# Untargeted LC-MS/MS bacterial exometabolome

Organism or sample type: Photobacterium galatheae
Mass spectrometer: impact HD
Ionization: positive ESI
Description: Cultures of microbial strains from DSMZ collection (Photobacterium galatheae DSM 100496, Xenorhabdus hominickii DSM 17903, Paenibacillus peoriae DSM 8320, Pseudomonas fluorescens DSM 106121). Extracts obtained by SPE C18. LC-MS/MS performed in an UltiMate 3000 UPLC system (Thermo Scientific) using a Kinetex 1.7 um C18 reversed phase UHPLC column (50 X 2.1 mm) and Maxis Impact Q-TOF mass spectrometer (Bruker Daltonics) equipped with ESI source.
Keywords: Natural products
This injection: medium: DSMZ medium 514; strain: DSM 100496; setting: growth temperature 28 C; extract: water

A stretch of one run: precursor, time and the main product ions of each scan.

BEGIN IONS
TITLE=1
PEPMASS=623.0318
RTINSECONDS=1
393.9606 13
413.9674 10
415.9643 11
455.9814 13
475.9875 16
477.9834 29
540.0028 81
541.0037 8
558.0139 28
623.0323 100
END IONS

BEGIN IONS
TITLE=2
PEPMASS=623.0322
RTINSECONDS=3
393.9604 18
413.9662 13
415.9630 13
455.9802 16
475.9885 20
477.9829 36
540.0025 94
541.0065 10
558.0146 32
623.0320 100
END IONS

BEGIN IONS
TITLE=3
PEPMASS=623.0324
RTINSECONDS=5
331.9394 9
393.9599 17
413.9681 12
415.9647 11
455.9797 17
475.9878 21
477.9830 32
540.0021 84
558.0140 32
623.0314 100
END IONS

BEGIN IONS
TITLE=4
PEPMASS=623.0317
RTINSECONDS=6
393.9591 17
413.9678 12
415.9626 13
455.9801 15
475.9877 19
477.9834 34
540.0027 88
541.0053 10
558.0139 33
623.0323 100
END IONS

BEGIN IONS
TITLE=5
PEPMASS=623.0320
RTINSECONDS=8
393.9601 17
413.9676 11
415.9632 10
455.9805 14
475.9872 17
477.9826 33
540.0026 82
541.0063 10
558.0139 28
623.0320 100
END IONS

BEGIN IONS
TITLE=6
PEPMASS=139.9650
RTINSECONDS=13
58.8991 4
98.9315 4
100.9638 61
110.9614 13
117.9498 4
118.9780 100
119.9800 6
135.9633 4
136.9921 93
137.9944 5
END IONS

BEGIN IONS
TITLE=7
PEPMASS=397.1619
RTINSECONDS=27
70.0139 28
132.0265 24
139.0498 11
141.0291 16
169.0305 15
183.0455 17
187.0790 12
209.0658 13
229.0951 100
266.0961 14
END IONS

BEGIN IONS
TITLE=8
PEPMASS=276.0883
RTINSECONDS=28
95.9994 20
96.9837 6
98.0156 16
108.9855 12
118.9780 7
126.0159 25
138.0175 100
139.0215 9
144.0293 43
233.0273 8
END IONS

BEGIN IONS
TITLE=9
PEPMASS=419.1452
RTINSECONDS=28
129.0625 5
145.0250 8
158.0121 11
187.0776 14
209.0262 8
266.0930 9
288.0772 5
306.0902 85
307.0930 13
419.1447 100
END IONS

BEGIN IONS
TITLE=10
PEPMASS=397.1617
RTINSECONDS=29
70.0131 100
127.0477 26
132.0280 46
141.0298 31
155.0476 15
169.0277 26
183.0466 18
209.0650 17
229.0936 93
266.0948 19
END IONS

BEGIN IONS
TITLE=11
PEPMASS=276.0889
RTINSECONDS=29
83.9962 5
95.9996 19
98.0143 6
98.9305 12
108.9859 8
118.9799 4
126.0150 20
138.0178 100
144.0291 35
205.0312 4
END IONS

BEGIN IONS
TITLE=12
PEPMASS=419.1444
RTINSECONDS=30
145.0213 5
158.0110 9
187.0797 17
209.0267 5
251.0802 5
266.0930 12
288.0771 10
306.0901 83
307.0926 12
419.1453 100
END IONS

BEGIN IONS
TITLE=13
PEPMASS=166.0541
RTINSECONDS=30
91.0071 5
93.0247 6
100.9646 4
103.0104 84
104.0133 5
105.0026 5
118.9785 17
120.0404 100
121.0438 10
136.9914 9
END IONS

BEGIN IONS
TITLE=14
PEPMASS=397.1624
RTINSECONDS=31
70.0125 91
83.9965 12
127.0478 24
132.0279 37
141.0290 23
155.0479 18
169.0293 29
183.0453 13
229.0943 100
266.0950 13
END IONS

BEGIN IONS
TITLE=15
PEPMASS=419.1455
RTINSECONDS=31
129.0631 6
145.0260 6
158.0100 6
171.0449 5
187.0778 12
251.0766 6
266.0918 5
306.0898 88
307.0923 9
419.1449 100
END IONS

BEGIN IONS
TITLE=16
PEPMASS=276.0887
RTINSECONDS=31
95.9989 15
98.0156 7
98.9306 12
108.9866 6
116.9442 8
126.0164 22
138.0182 100
139.0234 7
144.0290 34
187.0157 5
END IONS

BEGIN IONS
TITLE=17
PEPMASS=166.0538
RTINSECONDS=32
91.0090 8
93.0231 7
100.9652 15
103.0104 81
104.0138 11
109.9932 5
118.9791 29
120.0403 100
121.0447 19
136.9914 19
END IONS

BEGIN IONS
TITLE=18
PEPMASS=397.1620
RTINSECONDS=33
70.0131 79
83.9960 12
127.0478 13
132.0278 33
141.0294 17
155.0468 14
169.0284 22
183.0458 10
229.0952 100
230.0968 10
END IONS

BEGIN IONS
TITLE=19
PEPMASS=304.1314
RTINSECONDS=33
73.9724 8
86.0485 56
155.0840 24
156.0668 8
158.0477 100
159.0501 7
184.0674 10
189.0958 8
201.0960 62
202.0998 8
END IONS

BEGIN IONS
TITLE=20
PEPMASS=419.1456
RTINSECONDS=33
86.0479 12
132.0264 10
145.0242 13
158.0124 8
173.0242 9
187.0791 12
266.0920 9
306.0886 94
307.0931 10
419.1454 100
END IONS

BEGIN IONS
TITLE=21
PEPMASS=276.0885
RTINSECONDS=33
95.9983 20
98.0154 14
98.9301 18
108.9853 11
116.9448 11
126.0151 25
138.0178 100
139.0213 8
144.0305 33
194.0551 7
END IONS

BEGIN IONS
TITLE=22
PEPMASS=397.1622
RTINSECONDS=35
70.0129 67
127.0469 21
132.0272 48
141.0288 23
155.0471 9
169.0287 23
183.0463 17
229.0947 100
230.0955 12
266.0953 11
END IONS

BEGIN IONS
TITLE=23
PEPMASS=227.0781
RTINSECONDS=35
70.0129 37
83.9963 46
116.0308 12
118.9785 13
125.0312 53
136.9933 16
141.9980 13
153.0682 15
181.0675 100
209.0660 11
END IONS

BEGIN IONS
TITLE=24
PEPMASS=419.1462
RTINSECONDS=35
86.0126 16
86.0485 26
132.0271 24
145.0249 16
173.0253 21
187.0773 20
288.0746 15
306.0899 97
307.0911 26
419.1465 100
END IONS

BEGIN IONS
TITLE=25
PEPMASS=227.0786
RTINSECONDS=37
70.0129 31
83.9965 32
100.9642 16
116.0304 11
118.9783 28
125.0327 38
136.9926 27
181.0676 100
182.0725 9
209.0649 14
END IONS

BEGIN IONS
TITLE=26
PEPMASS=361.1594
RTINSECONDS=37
86.0486 100
104.9891 63
127.0102 21
163.0438 75
173.0238 78
183.0817 18
184.0684 27
201.0966 60
229.0906 18
258.1223 20
END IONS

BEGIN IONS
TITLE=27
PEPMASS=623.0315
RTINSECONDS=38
331.9391 7
393.9603 17
413.9681 10
415.9631 10
455.9794 16
475.9870 18
477.9835 32
540.0027 82
558.0144 29
623.0323 100
END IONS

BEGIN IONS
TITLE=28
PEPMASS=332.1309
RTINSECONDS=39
72.0287 5
104.9895 21
118.0461 8
129.0635 6
145.0256 5
149.0246 100
150.0278 11
158.0115 12
191.0373 3
226.0943 3
END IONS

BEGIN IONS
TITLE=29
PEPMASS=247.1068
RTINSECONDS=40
69.9772 15
73.9718 25
86.0481 100
102.9613 16
118.9797 10
120.9762 12
132.0630 21
138.9901 10
155.0826 25
201.0965 10
END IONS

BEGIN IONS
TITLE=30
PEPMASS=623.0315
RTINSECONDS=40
393.9604 12
413.9681 9
415.9639 12
455.9804 13
475.9859 16
477.9827 30
540.0026 75
541.0037 8
558.0132 27
623.0314 100
END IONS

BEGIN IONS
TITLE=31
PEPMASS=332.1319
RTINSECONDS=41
72.0290 5
87.9926 4
104.9895 33
105.9934 4
118.0451 5
129.0640 5
145.0251 4
149.0244 100
150.0276 7
158.0121 14
END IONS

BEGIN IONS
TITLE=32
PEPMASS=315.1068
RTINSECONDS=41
98.9292 10
104.9895 34
110.0271 8
116.9418 8
127.0474 7
149.0247 100
150.0278 21
155.0851 7
169.0244 6
201.0950 19
END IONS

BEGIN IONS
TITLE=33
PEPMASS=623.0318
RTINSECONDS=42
393.9604 18
413.9659 11
415.9639 12
455.9800 13
475.9876 19
477.9838 30
540.0025 81
541.0055 9
558.0137 29
623.0318 100
END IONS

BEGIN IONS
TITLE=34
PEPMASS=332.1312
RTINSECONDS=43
87.9918 3
104.9894 25
118.0450 6
129.0641 5
130.0105 4
145.0252 5
149.0246 100
150.0291 8
158.0124 10
226.0944 4
END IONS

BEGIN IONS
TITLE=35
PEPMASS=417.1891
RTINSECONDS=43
70.0122 11
86.0108 14
86.0485 69
110.0283 10
127.0106 10
132.0271 100
145.0243 27
173.0241 52
247.1056 10
258.1242 10
END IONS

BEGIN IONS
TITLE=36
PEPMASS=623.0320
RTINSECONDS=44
393.9616 16
413.9679 9
415.9628 9
455.9798 13
475.9886 18
477.9841 34
540.0031 78
541.0047 10
558.0142 24
623.0323 100
END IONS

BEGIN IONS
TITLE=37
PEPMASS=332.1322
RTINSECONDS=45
87.9917 4
104.9901 23
118.0443 4
129.0634 5
149.0247 100
150.0283 10
158.0111 12
226.0951 3
END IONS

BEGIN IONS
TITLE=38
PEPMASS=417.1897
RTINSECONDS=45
86.0479 65
127.9947 13
132.0282 100
143.0481 9
145.0256 68
155.0472 12
173.0249 40
201.0995 11
247.1094 10
258.1225 18
END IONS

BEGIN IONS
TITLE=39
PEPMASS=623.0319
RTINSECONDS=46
331.9393 10
393.9597 19
413.9678 14
415.9639 14
455.9799 17
475.9887 23
477.9832 33
540.0023 91
558.0124 29
623.0323 100
END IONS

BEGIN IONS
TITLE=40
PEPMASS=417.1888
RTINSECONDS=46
86.0116 13
86.0477 94
127.9933 12
132.0275 100
143.0819 12
145.0247 28
173.0233 49
201.0951 14
240.1116 12
337.0951 12
END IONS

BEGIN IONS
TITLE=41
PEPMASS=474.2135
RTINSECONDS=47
86.0116 24
86.0477 35
143.0451 23
171.0454 18
173.0251 22
187.0784 42
189.0575 100
201.0949 21
286.0856 30
315.1514 16
END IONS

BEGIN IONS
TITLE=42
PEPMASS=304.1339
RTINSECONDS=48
86.0487 100
99.0100 12
99.9947 14
127.0116 29
127.9958 18
132.0637 99
143.0824 54
145.0255 55
173.0246 12
189.0946 17
END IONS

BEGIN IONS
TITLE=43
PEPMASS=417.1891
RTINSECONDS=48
86.0123 17
86.0481 40
127.0105 9
132.0274 100
133.0303 12
145.0256 26
171.0464 12
173.0231 41
201.0962 11
247.1031 11
END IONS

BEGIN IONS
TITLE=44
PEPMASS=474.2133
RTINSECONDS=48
86.0127 22
86.0486 16
127.0095 8
143.0457 11
145.0244 11
173.0233 14
187.0788 25
189.0576 100
190.0607 12
286.0881 12
END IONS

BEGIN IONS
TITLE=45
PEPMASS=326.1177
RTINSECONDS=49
166.0268 16
181.0686 6
195.9975 11
211.0795 32
213.0225 100
214.0232 6
275.0676 6
281.0930 23
309.0896 11
326.1171 50
END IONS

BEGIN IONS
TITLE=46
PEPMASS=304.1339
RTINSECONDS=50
73.9727 14
86.0485 85
99.9951 12
127.0108 26
127.9956 21
132.0638 100
143.0817 44
145.0252 48
173.0244 12
189.0949 17
END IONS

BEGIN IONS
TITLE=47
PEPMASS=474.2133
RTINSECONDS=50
86.0121 19
86.0483 17
132.0271 8
171.0462 8
173.0251 10
187.0794 11
189.0583 100
190.0626 9
286.0859 8
315.1494 6
END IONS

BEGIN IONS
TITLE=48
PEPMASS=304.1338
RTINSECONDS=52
86.0486 73
99.0110 15
99.9939 9
127.0111 26
127.9953 17
132.0637 100
143.0820 51
145.0249 45
173.0234 10
189.0947 15
END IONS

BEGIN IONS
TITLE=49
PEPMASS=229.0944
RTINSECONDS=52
72.0291 38
83.9960 100
84.9997 10
86.0152 3
104.9906 8
118.0456 7
120.9764 3
138.0536 15
155.0879 4
183.0827 17
END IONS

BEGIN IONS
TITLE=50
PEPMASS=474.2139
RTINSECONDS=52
86.0125 13
86.0477 13
143.0448 4
145.0240 4
173.0237 9
189.0580 100
190.0608 8
201.0965 4
230.0509 4
286.0836 5
END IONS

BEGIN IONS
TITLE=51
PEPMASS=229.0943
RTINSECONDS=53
72.0288 22
83.9959 100
98.9284 4
104.9903 4
118.0472 10
132.9181 4
138.0566 10
155.0840 6
158.0701 3
183.0828 22
END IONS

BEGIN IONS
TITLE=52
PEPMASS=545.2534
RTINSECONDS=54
171.0426 11
187.0414 13
189.0581 100
190.0622 11
244.0708 38
258.1246 15
311.1554 13
329.1689 59
357.1600 12
432.1666 17
END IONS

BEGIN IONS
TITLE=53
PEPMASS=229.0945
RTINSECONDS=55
72.0294 46
83.9955 100
84.9987 9
86.0476 8
104.9895 8
118.0453 8
138.0540 13
149.0257 6
155.0812 5
183.0825 21
END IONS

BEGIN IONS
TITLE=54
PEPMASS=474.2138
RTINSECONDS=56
86.0124 17
86.0484 17
132.0264 7
145.0241 5
173.0247 16
189.0580 100
190.0598 8
230.0530 9
241.0943 6
315.1501 13
END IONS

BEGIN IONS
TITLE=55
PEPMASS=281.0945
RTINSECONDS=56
73.9733 5
98.9309 16
103.0097 10
116.9440 7
120.0405 100
121.0436 10
131.0108 5
134.9587 10
146.0237 5
166.0548 10
END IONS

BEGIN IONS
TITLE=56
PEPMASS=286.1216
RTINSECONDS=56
70.0125 21
84.9915 12
112.9917 16
113.0650 33
118.0461 12
127.0495 25
141.0655 100
169.0652 36
197.0669 12
211.0826 33
END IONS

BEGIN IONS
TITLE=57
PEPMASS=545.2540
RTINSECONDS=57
86.0127 13
187.0427 12
189.0573 100
190.0608 11
244.0706 41
286.1258 10
329.1678 55
357.1623 12
432.1664 23
545.2552 14
END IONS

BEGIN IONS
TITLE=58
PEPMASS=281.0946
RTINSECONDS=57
98.9306 15
103.0096 8
116.9441 5
120.0401 100
121.0441 10
131.0097 4
134.9594 5
146.0237 4
152.9725 4
166.0546 6
END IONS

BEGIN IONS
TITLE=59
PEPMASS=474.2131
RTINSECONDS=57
86.0121 20
86.0485 12
132.0274 13
145.0255 6
173.0252 25
189.0585 100
190.0617 8
230.0526 8
241.0938 6
315.1502 19
END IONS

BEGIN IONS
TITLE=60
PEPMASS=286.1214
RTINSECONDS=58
70.0109 12
83.9970 16
84.9910 24
113.0642 26
118.0456 14
127.0464 14
141.0652 100
142.0688 22
169.0652 20
211.0825 26
END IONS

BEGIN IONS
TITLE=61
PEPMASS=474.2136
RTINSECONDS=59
86.0124 20
86.0484 27
132.0282 13
145.0251 10
173.0235 21
189.0580 100
190.0611 12
230.0554 17
241.0979 13
315.1496 23
END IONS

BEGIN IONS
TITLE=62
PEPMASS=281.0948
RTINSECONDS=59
98.9308 24
103.0103 6
116.9456 21
120.0403 100
121.0439 7
130.0276 4
134.9589 9
146.0268 4
152.9725 7
166.0532 6
END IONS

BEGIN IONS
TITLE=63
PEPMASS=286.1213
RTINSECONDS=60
83.9948 11
84.9915 18
112.9911 24
113.0652 25
127.0483 16
141.0657 100
142.0682 7
169.0656 42
170.0673 9
211.0809 17
END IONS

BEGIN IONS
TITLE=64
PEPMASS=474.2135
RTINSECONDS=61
86.0125 21
86.0480 23
127.0115 10
132.0264 15
145.0253 14
173.0237 30
189.0583 100
230.0543 25
241.0967 11
315.1509 37
END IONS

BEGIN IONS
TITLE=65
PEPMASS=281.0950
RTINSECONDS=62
98.9302 67
116.9446 35
120.0406 100
121.0437 13
134.9601 22
148.9892 8
152.9738 16
176.9596 12
194.9737 19
212.9854 18
END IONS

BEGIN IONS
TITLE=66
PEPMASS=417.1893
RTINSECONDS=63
86.0119 13
86.0485 59
87.0528 5
127.0100 7
132.0274 100
133.0315 6
145.0253 27
173.0244 25
240.1127 4
258.1246 7
END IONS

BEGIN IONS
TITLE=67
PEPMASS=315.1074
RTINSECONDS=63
98.9287 5
104.9899 34
130.0202 5
141.0654 8
149.0251 100
150.0286 11
189.0615 4
211.0813 5
266.0615 5
292.9689 12
END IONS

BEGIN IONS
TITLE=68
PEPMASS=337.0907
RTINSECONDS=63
83.9953 9
98.9299 11
120.0401 100
132.0482 8
145.0226 14
166.0535 31
194.9723 24
212.9842 15
292.9699 16
337.0919 15
END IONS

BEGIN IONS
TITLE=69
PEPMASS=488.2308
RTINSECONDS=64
86.0479 31
132.0275 78
187.0420 59
189.0576 33
201.0958 67
229.0940 36
244.0705 54
258.1236 45
286.1196 44
329.1668 100
END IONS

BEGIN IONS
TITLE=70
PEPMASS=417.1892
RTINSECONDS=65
86.0112 10
86.0488 52
87.0524 3
132.0278 100
133.0323 4
143.0817 3
145.0250 27
173.0240 23
245.1276 5
258.1243 9
END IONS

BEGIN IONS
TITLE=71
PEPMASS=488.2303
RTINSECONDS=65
86.0488 30
132.0278 77
187.0426 24
189.0594 21
201.0958 37
229.0937 38
244.0704 57
286.1212 32
329.1670 100
357.1649 19
END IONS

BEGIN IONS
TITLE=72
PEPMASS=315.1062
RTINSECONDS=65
98.9310 10
104.9892 34
114.0134 4
116.9457 5
130.0111 6
141.0668 6
149.0243 100
150.0277 13
170.0115 5
274.9515 6
END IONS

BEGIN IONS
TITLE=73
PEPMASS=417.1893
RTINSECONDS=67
86.0120 11
86.0482 52
87.0522 4
127.0111 5
132.0273 100
133.0306 7
145.0251 33
173.0246 28
245.1271 6
258.1230 9
END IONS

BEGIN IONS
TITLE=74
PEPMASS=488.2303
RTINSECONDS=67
86.0479 42
132.0276 100
187.0420 36
201.0958 73
229.0949 58
244.0714 68
255.1134 22
258.1231 24
286.1210 53
329.1670 74
END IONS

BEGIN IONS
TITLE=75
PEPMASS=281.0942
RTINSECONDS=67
98.9304 55
116.9451 24
120.0403 100
131.0098 5
134.9597 30
152.9724 11
158.9611 7
176.9747 6
194.9873 10
212.9824 7
END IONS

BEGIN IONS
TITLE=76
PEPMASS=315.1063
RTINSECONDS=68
79.0022 6
98.9314 10
104.9899 56
116.9450 6
130.0106 5
149.0248 100
150.0275 15
154.0974 5
274.9568 5
292.9677 8
END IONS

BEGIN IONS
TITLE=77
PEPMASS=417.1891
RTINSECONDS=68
86.0121 13
86.0483 65
87.0519 5
127.0112 6
132.0275 100
133.0308 5
145.0247 28
173.0237 31
245.1272 4
258.1241 9
END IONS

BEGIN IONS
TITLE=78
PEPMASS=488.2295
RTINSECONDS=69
86.0488 20
132.0275 100
187.0418 36
201.0956 71
229.0940 43
244.0709 59
258.1212 19
286.1225 54
329.1671 80
330.1703 16
END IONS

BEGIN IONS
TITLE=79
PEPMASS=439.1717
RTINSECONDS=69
154.0150 21
211.0790 17
213.0218 9
281.0947 10
324.1383 57
325.1422 10
326.1185 18
394.1474 32
422.1516 9
439.1733 100
END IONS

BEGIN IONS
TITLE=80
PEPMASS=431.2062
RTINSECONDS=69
86.0134 10
86.0487 40
130.0115 25
132.0269 84
133.0311 12
141.0310 10
143.0812 24
145.0240 10
169.0282 20
187.0419 100
END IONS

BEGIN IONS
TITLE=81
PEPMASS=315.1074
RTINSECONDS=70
98.9308 6
104.9898 39
132.0636 7
134.9570 6
141.0304 5
141.0651 6
149.0246 100
150.0297 11
169.0692 7
292.9702 9
END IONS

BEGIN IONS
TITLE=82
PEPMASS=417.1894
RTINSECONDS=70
86.0118 14
86.0485 66
127.0106 5
127.9959 5
132.0272 100
133.0299 7
145.0247 33
173.0248 32
245.1256 5
258.1233 8
END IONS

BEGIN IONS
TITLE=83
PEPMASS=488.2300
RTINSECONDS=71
86.0118 22
86.0484 37
132.0276 100
187.0422 32
201.0952 96
216.0718 22
229.0934 57
244.0698 71
286.1207 81
329.1660 75
END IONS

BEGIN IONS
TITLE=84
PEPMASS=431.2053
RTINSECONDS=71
86.0495 30
102.0113 7
130.0115 28
132.0269 100
133.0282 7
141.0266 10
143.0815 26
159.0424 9
169.0280 30
187.0418 96
END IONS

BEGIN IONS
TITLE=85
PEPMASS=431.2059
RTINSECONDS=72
83.9947 8
86.0480 35
130.0104 13
132.0274 100
141.0276 10
143.0804 27
169.0293 28
187.0422 86
188.0447 10
300.1355 10
END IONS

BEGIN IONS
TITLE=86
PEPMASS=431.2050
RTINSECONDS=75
86.0122 11
86.0478 38
120.9870 11
130.0103 24
132.0267 99
141.0278 10
143.0814 23
169.0305 30
187.0434 100
272.1422 12
END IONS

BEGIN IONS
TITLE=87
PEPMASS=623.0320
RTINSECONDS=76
331.9388 10
393.9609 17
413.9680 10
415.9630 10
455.9798 15
475.9864 18
477.9828 33
540.0031 87
558.0144 32
623.0319 100
END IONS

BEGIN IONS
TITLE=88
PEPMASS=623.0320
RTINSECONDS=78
331.9392 10
393.9588 19
413.9685 12
415.9644 13
455.9811 15
475.9886 20
477.9826 32
540.0031 85
558.0148 32
623.0318 100
END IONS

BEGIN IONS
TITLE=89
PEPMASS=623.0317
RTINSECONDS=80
393.9595 16
413.9670 10
415.9621 9
455.9813 15
475.9871 16
477.9840 31
540.0025 83
541.0045 9
558.0131 28
623.0312 100
END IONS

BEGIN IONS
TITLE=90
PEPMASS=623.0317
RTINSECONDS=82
331.9385 10
393.9613 19
413.9669 12
415.9639 14
455.9806 16
475.9879 21
477.9837 37
540.0027 89
558.0149 30
623.0313 100
END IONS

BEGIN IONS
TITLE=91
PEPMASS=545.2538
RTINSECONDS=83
86.0492 19
132.0267 37
171.0436 14
173.0258 16
187.0430 25
189.0572 100
190.0606 14
244.0704 56
329.1679 16
414.1864 16
END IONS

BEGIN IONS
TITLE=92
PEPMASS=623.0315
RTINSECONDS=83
331.9384 9
393.9602 17
413.9668 13
415.9613 12
455.9802 17
475.9872 18
477.9829 33
540.0028 88
558.0135 32
623.0314 100
END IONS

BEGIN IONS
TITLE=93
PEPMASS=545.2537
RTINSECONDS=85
86.0488 19
132.0281 14
171.0444 17
173.0250 19
187.0438 29
189.0585 100
240.1121 16
244.0720 40
329.1676 30
386.1888 14
END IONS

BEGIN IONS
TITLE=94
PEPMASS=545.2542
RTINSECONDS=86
86.0108 16
86.0480 16
132.0272 27
159.0434 14
187.0407 14
189.0582 100
201.0968 12
225.0639 15
244.0719 50
329.1670 27
END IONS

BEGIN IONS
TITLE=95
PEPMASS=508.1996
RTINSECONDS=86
86.0130 24
120.0395 95
121.0444 16
132.0262 13
173.0230 11
189.0574 100
190.0613 14
275.0803 9
292.1126 8
349.1365 8
END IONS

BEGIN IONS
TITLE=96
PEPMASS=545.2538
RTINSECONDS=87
86.0118 16
86.0484 20
132.0260 15
173.0246 14
187.0430 34
189.0581 100
190.0608 13
244.0693 37
329.1643 12
386.1923 13
END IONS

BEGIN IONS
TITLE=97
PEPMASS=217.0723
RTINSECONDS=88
98.9304 92
116.9449 54
132.9205 43
134.9595 33
143.0370 18
144.0445 100
145.0474 12
150.9342 58
152.9726 15
155.9409 12
END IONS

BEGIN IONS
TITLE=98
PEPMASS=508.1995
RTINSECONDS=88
86.0124 15
120.0389 53
127.0127 15
145.0222 15
173.0222 15
189.0586 100
190.0617 16
230.0520 11
275.0796 12
349.1415 20
END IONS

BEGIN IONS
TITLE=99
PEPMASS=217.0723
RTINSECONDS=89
90.9007 9
98.9302 44
116.9451 31
132.9208 26
134.9589 17
144.0452 100
145.0473 10
150.9335 36
152.9748 11
168.9479 8
END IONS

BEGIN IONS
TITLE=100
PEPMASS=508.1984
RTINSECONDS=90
86.0126 12
120.0408 50
121.0442 12
132.0243 6
145.0266 7
173.0246 6
189.0576 100
190.0618 9
230.0529 7
349.1370 12
END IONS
